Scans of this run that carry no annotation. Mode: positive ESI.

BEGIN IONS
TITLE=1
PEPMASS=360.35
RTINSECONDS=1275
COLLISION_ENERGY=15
91.05 171
170.13 35
201.75 40
268.29 480
269.30 68
273.62 37
310.85 25
338.73 68
360.35 999
360.61 39
END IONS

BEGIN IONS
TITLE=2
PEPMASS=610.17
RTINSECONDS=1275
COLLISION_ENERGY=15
147.06 218
221.08 441
266.99 774
267.99 159
281.05 377
282.05 149
355.06 999
356.06 367
357.06 162
400.97 170
END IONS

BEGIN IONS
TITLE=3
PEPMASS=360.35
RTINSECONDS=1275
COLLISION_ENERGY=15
81.20 62
91.05 185
91.23 55
163.08 43
268.29 414
268.30 160
269.30 66
274.91 40
331.91 42
360.36 999
END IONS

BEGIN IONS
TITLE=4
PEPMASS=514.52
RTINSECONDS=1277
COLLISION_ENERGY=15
200.53 295
240.26 509
274.01 250
274.13 252
346.66 243
422.46 350
452.67 236
500.36 227
514.51 238
514.52 999
END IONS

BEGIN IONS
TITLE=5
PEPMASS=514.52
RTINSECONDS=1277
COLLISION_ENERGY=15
240.26 82
240.27 160
269.29 60
422.46 386
422.47 130
423.47 128
483.23 90
504.33 60
514.51 173
514.52 999
END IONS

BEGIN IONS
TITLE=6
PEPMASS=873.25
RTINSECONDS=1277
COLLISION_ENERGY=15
68.53 838
75.12 935
95.26 888
117.11 858
338.04 835
343.00 767
401.78 787
530.88 878
643.29 827
744.65 999
END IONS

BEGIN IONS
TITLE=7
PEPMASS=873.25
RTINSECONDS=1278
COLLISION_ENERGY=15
148.58 529
280.05 833
286.04 676
304.91 460
364.54 813
419.54 705
446.05 944
503.04 470
519.43 519
554.04 999
END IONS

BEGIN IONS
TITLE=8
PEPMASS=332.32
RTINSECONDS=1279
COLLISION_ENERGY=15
83.62 31
91.05 318
95.92 43
138.95 44
153.20 28
166.69 32
220.39 41
240.26 414
241.27 110
332.32 999
END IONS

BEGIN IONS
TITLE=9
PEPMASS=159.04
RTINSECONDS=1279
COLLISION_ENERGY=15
72.61 272
81.74 363
103.11 322
107.66 999
142.04 399
148.89 672
148.96 817
149.46 327
152.43 599
159.05 309
END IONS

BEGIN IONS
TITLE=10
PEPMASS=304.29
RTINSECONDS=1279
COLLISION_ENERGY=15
56.77 199
58.95 122
90.77 168
91.05 597
91.05 524
92.06 89
191.38 89
212.23 748
220.21 146
304.29 999
END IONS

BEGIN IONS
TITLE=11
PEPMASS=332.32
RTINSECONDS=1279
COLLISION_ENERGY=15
58.06 18
79.05 19
91.05 199
138.95 35
139.95 14
219.01 22
240.26 573
241.27 117
248.60 14
332.32 999
END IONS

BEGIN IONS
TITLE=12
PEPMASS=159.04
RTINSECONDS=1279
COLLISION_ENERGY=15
93.00 999
END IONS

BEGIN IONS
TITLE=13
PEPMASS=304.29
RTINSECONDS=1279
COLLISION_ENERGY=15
91.05 747
138.95 144
155.53 154
168.12 168
212.23 906
213.24 112
250.96 107
252.94 182
304.29 999
304.37 159
END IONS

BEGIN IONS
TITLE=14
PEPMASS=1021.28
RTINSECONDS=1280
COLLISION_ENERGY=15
67.20 743
164.87 546
406.82 587
437.55 674
772.99 610
798.22 558
871.36 558
896.16 593
950.25 999
1004.23 598
END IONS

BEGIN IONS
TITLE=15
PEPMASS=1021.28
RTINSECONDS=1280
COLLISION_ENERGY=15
264.92 999
265.59 209
281.05 268
298.22 361
430.69 180
460.93 196
490.18 218
753.06 202
875.74 185
957.72 193
END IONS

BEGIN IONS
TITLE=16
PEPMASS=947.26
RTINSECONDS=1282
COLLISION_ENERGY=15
102.43 601
155.53 641
189.42 731
348.81 999
393.09 950
653.93 853
722.17 918
799.14 625
875.24 690
925.78 658
END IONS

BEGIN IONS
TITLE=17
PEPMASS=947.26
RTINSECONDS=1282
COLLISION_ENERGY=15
440.15 772
481.03 848
482.61 878
566.84 757
586.32 772
610.01 833
816.99 741
873.88 711
907.61 999
932.99 893
END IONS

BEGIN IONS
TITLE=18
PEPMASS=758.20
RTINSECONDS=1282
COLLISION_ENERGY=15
147.06 262
207.03 267
221.08 240
266.99 207
281.04 999
282.05 165
283.05 160
341.01 460
355.06 189
504.10 137
END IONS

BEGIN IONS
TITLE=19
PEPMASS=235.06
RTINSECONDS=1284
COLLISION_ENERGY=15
194.13 759
221.08 999
END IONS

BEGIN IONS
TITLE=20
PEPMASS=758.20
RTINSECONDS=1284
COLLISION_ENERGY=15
147.06 225
281.04 999
282.05 244
326.96 186
341.01 506
342.01 141
355.06 173
415.03 192
429.08 142
758.20 224
END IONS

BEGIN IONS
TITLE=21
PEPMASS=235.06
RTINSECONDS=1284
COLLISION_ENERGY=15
115.05 612
156.96 999
176.13 357
235.05 571
END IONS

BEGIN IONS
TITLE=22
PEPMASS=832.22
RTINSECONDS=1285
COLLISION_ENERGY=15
147.06 183
207.03 148
266.99 236
281.04 328
281.05 421
282.05 210
341.01 257
355.06 999
356.06 245
357.06 193
END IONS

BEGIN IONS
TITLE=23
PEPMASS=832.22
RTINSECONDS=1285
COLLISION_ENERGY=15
147.06 161
221.08 580
266.99 338
281.04 547
341.01 326
355.06 999
356.06 481
357.06 239
832.21 172
832.23 300
END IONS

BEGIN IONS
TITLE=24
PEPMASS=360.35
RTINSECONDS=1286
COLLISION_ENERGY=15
91.05 290
123.80 40
156.17 58
268.29 155
268.30 154
269.30 87
271.75 31
342.50 43
360.23 26
360.35 999
END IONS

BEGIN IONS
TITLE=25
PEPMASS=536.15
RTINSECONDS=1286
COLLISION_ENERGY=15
147.06 306
149.04 81
149.05 99
265.01 115
281.04 999
282.05 330
283.04 128
326.96 234
326.97 206
341.01 79
END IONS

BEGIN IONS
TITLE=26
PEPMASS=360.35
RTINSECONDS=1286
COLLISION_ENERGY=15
55.96 21
58.06 39
65.04 24
91.05 87
226.21 78
268.04 41
268.29 520
269.30 24
298.78 26
360.35 999
END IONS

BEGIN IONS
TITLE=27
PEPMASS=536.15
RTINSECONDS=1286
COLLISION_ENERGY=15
147.07 82
207.03 142
281.04 999
282.04 137
282.05 355
283.04 121
283.05 76
326.96 119
342.01 96
415.03 117
END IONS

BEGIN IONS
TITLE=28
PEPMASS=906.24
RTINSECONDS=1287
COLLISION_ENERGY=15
73.05 234
147.06 177
207.03 243
221.08 464
341.01 567
355.06 999
356.06 201
429.08 508
430.07 280
906.24 260
END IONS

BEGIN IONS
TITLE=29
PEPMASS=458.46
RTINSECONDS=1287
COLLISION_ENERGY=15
113.48 109
212.23 94
218.33 125
331.83 87
366.40 540
367.40 132
376.55 80
417.75 78
440.55 92
458.46 999
END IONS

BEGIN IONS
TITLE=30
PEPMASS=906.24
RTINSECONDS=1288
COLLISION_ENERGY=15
207.03 240
221.08 658
281.04 650
341.01 461
355.06 999
356.07 336
429.08 697
430.08 292
431.07 245
906.24 325
END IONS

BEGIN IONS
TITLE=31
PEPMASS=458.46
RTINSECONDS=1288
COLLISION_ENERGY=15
59.07 111
212.23 391
300.00 87
342.18 100
366.40 693
367.08 71
367.41 361
438.73 73
440.08 71
458.46 999
END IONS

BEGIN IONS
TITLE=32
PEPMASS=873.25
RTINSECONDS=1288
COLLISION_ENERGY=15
86.83 742
100.65 800
137.71 698
145.09 999
441.22 867
450.13 668
570.75 808
633.77 632
636.91 632
834.17 771
END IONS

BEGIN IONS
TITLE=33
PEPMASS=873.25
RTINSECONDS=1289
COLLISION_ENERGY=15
113.11 761
391.05 701
417.55 753
445.04 785
500.04 773
552.05 738
561.06 785
689.73 773
726.01 999
785.01 701
END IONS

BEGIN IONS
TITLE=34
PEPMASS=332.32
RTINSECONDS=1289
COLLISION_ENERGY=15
78.23 28
88.28 45
91.05 258
92.06 31
141.53 49
240.26 580
241.26 75
241.27 40
297.60 26
332.32 999
END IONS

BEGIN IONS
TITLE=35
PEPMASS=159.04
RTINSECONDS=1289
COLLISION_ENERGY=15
62.99 999
63.59 646
88.70 470
100.71 206
119.02 250
129.44 455
139.49 279
146.88 220
END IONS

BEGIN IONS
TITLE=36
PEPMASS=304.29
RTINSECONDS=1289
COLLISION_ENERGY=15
54.33 120
91.05 620
136.11 79
212.23 626
213.24 95
224.56 170
248.99 77
252.94 79
289.73 68
304.29 999
END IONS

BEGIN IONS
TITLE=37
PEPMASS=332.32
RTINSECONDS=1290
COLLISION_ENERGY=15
91.05 179
92.06 11
138.95 15
156.96 35
201.00 12
240.26 460
241.27 81
242.27 12
261.06 24
332.32 999
END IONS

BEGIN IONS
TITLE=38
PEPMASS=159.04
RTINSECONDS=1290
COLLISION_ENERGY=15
88.17 502
99.04 999
154.37 542
END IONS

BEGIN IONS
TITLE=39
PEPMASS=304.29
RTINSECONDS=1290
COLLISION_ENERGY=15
91.05 640
92.06 181
128.60 181
141.03 155
212.23 546
213.23 150
213.24 160
240.70 300
254.94 145
304.29 999
END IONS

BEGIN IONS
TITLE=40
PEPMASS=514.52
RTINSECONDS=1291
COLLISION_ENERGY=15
77.99 189
173.08 146
177.29 148
240.26 218
248.81 134
253.43 170
417.32 139
422.46 197
422.46 488
514.52 999
END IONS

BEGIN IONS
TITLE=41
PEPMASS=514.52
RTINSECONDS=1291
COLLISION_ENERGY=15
73.26 77
226.25 77
240.26 230
245.27 57
260.35 65
344.38 65
422.46 508
423.47 187
477.78 91
514.52 999
END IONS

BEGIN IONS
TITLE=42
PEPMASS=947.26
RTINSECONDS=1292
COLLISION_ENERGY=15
102.01 905
132.42 611
168.79 625
171.88 999
642.15 611
748.30 834
803.42 676
824.16 870
866.70 661
947.26 927
END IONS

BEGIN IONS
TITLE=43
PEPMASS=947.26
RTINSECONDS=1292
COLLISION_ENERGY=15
146.31 670
296.98 681
316.45 729
532.18 670
621.83 717
762.92 635
784.64 646
798.28 776
800.01 893
941.28 999
END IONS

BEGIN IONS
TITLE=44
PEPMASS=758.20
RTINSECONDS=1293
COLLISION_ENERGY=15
147.06 235
221.08 238
266.99 162
281.04 999
282.04 161
326.96 152
341.01 347
429.08 216
503.10 199
758.20 218
END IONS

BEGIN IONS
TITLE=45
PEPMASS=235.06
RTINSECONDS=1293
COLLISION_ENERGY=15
63.99 172
91.71 333
92.27 999
94.05 218
145.60 240
154.20 230
176.08 241
180.38 585
190.41 448
235.06 207
END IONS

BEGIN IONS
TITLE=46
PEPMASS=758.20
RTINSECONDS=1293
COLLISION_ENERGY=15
147.06 217
207.03 169
221.08 211
281.05 999
282.05 372
341.01 359
355.06 152
415.03 160
503.09 181
758.21 256
END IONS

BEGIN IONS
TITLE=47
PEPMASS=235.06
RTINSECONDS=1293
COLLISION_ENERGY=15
72.18 888
99.86 999
139.95 833
222.11 833
END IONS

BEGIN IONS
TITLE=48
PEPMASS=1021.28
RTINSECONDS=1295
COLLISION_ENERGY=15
55.69 851
153.90 801
160.50 801
445.53 860
631.82 801
639.88 880
660.39 851
896.96 801
980.25 999
1017.56 920
END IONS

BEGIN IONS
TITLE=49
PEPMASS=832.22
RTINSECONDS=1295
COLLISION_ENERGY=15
73.05 345
147.06 339
221.08 940
266.99 572
281.04 891
282.05 483
355.06 954
355.07 999
356.06 663
832.22 328
END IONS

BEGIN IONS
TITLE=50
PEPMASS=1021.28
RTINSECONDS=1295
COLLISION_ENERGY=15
221.14 999
332.32 697
386.93 360
522.30 463
525.53 381
703.38 371
732.86 639
858.26 433
929.73 463
971.30 371
END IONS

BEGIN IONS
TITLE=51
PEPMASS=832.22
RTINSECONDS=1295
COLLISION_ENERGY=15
147.06 165
207.03 207
221.08 639
266.99 205
281.04 551
341.01 233
355.06 999
356.06 457
429.08 167
832.22 621
END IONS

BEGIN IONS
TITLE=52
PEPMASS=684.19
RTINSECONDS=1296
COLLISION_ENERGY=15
207.03 208
221.08 287
266.99 215
281.04 189
341.01 999
342.01 204
343.01 198
355.06 409
356.07 201
429.08 359
END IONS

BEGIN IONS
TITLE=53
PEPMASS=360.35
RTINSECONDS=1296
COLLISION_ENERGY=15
87.08 51
91.05 231
113.54 56
136.31 59
149.87 82
208.61 45
268.29 480
269.30 230
327.43 60
360.35 999
END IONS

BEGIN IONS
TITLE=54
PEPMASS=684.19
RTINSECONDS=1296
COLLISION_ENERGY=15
147.06 329
207.03 431
221.08 486
281.04 463
341.01 999
341.02 369
343.01 321
355.06 391
429.08 720
430.08 361
END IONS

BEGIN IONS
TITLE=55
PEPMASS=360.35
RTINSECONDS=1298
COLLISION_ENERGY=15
75.15 64
91.05 121
97.51 40
125.13 41
268.29 503
269.30 217
269.84 54
307.27 63
322.56 74
360.35 999
END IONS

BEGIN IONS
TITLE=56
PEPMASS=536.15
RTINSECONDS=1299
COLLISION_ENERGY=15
99.17 96
147.06 273
194.73 100
265.01 157
281.04 999
282.04 265
283.04 207
289.04 95
326.96 188
374.80 116
END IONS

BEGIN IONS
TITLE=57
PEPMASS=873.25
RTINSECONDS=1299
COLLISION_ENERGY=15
144.45 656
309.53 492
313.54 674
314.54 431
441.99 395
444.54 370
447.04 729
464.34 370
501.04 999
555.04 480
END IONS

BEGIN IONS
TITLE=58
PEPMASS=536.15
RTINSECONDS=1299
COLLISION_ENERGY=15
147.06 562
248.98 127
265.02 238
281.05 999
282.05 428
283.04 124
326.96 144
326.96 133
341.02 179
415.03 133
END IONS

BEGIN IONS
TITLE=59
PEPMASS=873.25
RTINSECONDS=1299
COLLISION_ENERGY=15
312.54 487
340.04 537
365.54 529
419.54 579
420.54 571
446.05 705
473.05 613
526.03 999
654.88 655
706.12 512
END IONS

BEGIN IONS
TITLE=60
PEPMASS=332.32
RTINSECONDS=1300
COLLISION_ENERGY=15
54.68 25
55.07 25
91.05 254
159.04 29
190.98 27
240.26 430
241.27 122
242.27 28
299.15 28
332.32 999
END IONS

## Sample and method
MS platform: Waters SYNAPT G2-S
